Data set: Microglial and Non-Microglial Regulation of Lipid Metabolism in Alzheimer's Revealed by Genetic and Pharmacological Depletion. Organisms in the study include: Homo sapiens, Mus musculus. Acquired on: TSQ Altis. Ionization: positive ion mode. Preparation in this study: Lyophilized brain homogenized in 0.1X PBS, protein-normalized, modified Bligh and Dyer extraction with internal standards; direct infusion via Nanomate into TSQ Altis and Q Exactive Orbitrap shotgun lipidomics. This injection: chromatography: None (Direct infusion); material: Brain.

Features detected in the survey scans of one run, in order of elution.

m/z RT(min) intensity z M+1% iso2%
622.4 6.51 2.3e5 - - -
929.1 6.51 1.3e5 - - -
663.1 6.53 3.0e5 - - -
941.3 6.53 2.8e5 - - -
884.9 6.53 2.6e5 - - -
993.0 6.53 2.4e5 - - -
713.9 6.53 2.3e5 - - -
942.9 6.53 2.2e5 - - -
938.9 6.53 2.0e5 - - -
965.3 6.53 2.0e5 - - -
868.9 6.54 2.7e5 - - -
657.1 6.54 2.6e5 - - -
673.4 6.54 2.4e5 - - -
716.0 6.54 1.5e5 - - -
640.0 6.55 2.5e5 - - -
956.5 6.55 2.5e5 - - -
684.1 6.55 2.4e5 - - -
656.3 6.55 2.3e5 - - -
911.8 6.55 2.1e5 - - -
997.9 6.55 2.1e5 - - -
665.1 6.57 3.0e5 - - -
943.9 6.57 2.9e5 - - -
832.0 6.57 2.6e5 - - -
876.1 6.57 2.5e5 - - -
674.4 6.58 3.0e5 - - -
900.0 6.58 2.6e5 - - -
966.2 6.58 2.5e5 - - -
981.7 6.58 1.9e5 - - -
659.1 6.59 2.5e5 - - -
893.2 6.59 2.4e5 - - -
632.0 6.59 2.4e5 - - -
974.9 6.59 2.0e5 - - -
634.3 6.59 2.0e5 - - -
890.8 6.61 3.1e5 - - -
940.3 6.61 3.0e5 - - -
827.2 6.61 2.8e5 - - -
631.0 6.61 2.5e5 - - -
676.9 6.61 2.5e5 - - -
624.7 6.62 3.0e5 - - -
949.4 6.62 2.8e5 - - -
971.8 6.62 2.5e5 - - -
967.9 6.62 2.3e5 - - -
629.0 6.62 2.1e5 - - -
645.3 6.63 2.8e5 - - -
646.5 6.63 2.7e5 - - -
642.3 6.63 2.6e5 - - -
871.1 6.63 2.4e5 - - -
642.8 6.65 2.8e5 - - -
687.9 6.65 2.6e5 - - -
716.2 6.65 2.5e5 - - -
983.8 6.65 2.5e5 - - -
686.1 6.65 1.7e5 - - -
891.5 6.66 3.1e5 - - -
730.0 6.66 3.0e5 - - -
689.1 6.66 2.7e5 - - -
659.5 6.66 2.6e5 - - -
630.0 6.66 2.5e5 - - -
909.7 6.66 2.2e5 - - -
965.0 6.66 2.1e5 - - -
656.2 6.66 1.7e5 - - -
897.8 6.67 2.7e5 - - -
894.9 6.67 2.7e5 - - -
666.0 6.67 2.4e5 - - -
643.3 6.67 2.4e5 - - -
613.9 6.67 2.1e5 - - -
671.8 6.67 2.1e5 - - -
624.2 6.69 2.7e5 - - -
658.2 6.69 2.5e5 - - -
690.0 6.69 2.3e5 - - -
703.1 6.69 2.2e5 - - -
889.2 6.69 2.1e5 - - -
701.1 6.70 2.4e5 - - -
657.1 6.70 2.4e5 - - -
670.9 6.70 2.3e5 - - -
954.8 6.70 2.3e5 - - -
726.0 6.70 1.8e5 - - -
638.8 6.71 2.8e5 - - -
846.9 6.71 2.5e5 - - -
980.3 6.71 2.2e5 - - -
985.7 6.71 1.8e5 - - -
907.0 6.73 2.7e5 - - -
667.6 6.73 2.6e5 - - -
873.2 6.73 2.1e5 - - -
659.9 6.74 2.9e5 - - -
630.9 6.74 2.8e5 - - -
942.8 6.74 2.6e5 - - -
939.2 6.74 2.4e5 - - -
611.5 6.74 2.2e5 - - -
961.3 6.74 2.2e5 - - -
654.1 6.74 1.8e5 - - -
831.8 6.75 3.0e5 - - -
666.8 6.75 2.7e5 - - -
929.1 6.75 2.4e5 - - -
627.6 6.75 2.2e5 - - -
664.3 6.75 2.1e5 - - -
981.0 6.75 2.0e5 - - -
699.1 6.75 2.0e5 - - -
759.3 6.77 3.1e5 - - -
645.7 6.77 2.7e5 - - -
647.9 6.77 2.6e5 - - -
744.1 6.77 2.5e5 - - -
974.9 6.77 2.5e5 - - -
897.0 6.77 2.2e5 - - -
988.0 6.77 1.6e5 - - -
994.0 6.77 1.2e5 - - -
867.1 6.78 3.0e5 - - -
969.8 6.78 2.9e5 - - -
621.0 6.78 2.5e5 - - -
603.9 6.78 2.5e5 - - -
633.0 6.78 2.5e5 - - -
967.3 6.78 2.4e5 - - -
636.0 6.78 2.4e5 - - -
990.8 6.78 2.2e5 - - -
690.9 6.78 2.0e5 - - -
704.3 6.79 2.7e5 - - -
649.9 6.79 2.6e5 - - -
629.6 6.79 2.6e5 - - -
944.1 6.79 2.4e5 - - -
708.9 6.79 2.4e5 - - -
989.3 6.79 2.4e5 - - -
934.3 6.81 2.5e5 - - -
912.3 6.81 2.5e5 - - -
715.8 6.81 2.3e5 - - -
962.3 6.81 2.3e5 - - -
973.3 6.81 2.1e5 - - -
707.9 6.82 2.7e5 - - -
881.8 6.82 2.6e5 - - -
825.1 6.82 2.4e5 - - -
994.7 6.82 2.2e5 - - -
942.0 6.82 2.2e5 - - -
608.8 6.83 2.7e5 - - -
618.9 6.83 2.5e5 - - -
954.5 6.83 2.1e5 - - -
866.2 6.83 2.0e5 - - -
991.1 6.85 2.5e5 - - -
688.9 6.85 2.3e5 - - -
960.3 6.85 2.1e5 - - -
980.5 6.85 2.0e5 - - -
640.2 6.86 2.8e5 - - -
666.0 6.86 2.5e5 - - -
662.0 6.86 2.0e5 - - -
873.2 6.86 1.9e5 - - -
939.9 6.87 2.2e5 - - -
978.9 6.87 1.7e5 - - -
889.2 6.89 2.7e5 - - -
887.7 6.89 2.2e5 - - -
920.2 6.91 2.6e5 - - -
882.1 6.93 1.7e5 - - -
859.2 6.94 2.3e5 - - -
686.0 6.94 1.7e5 - - -
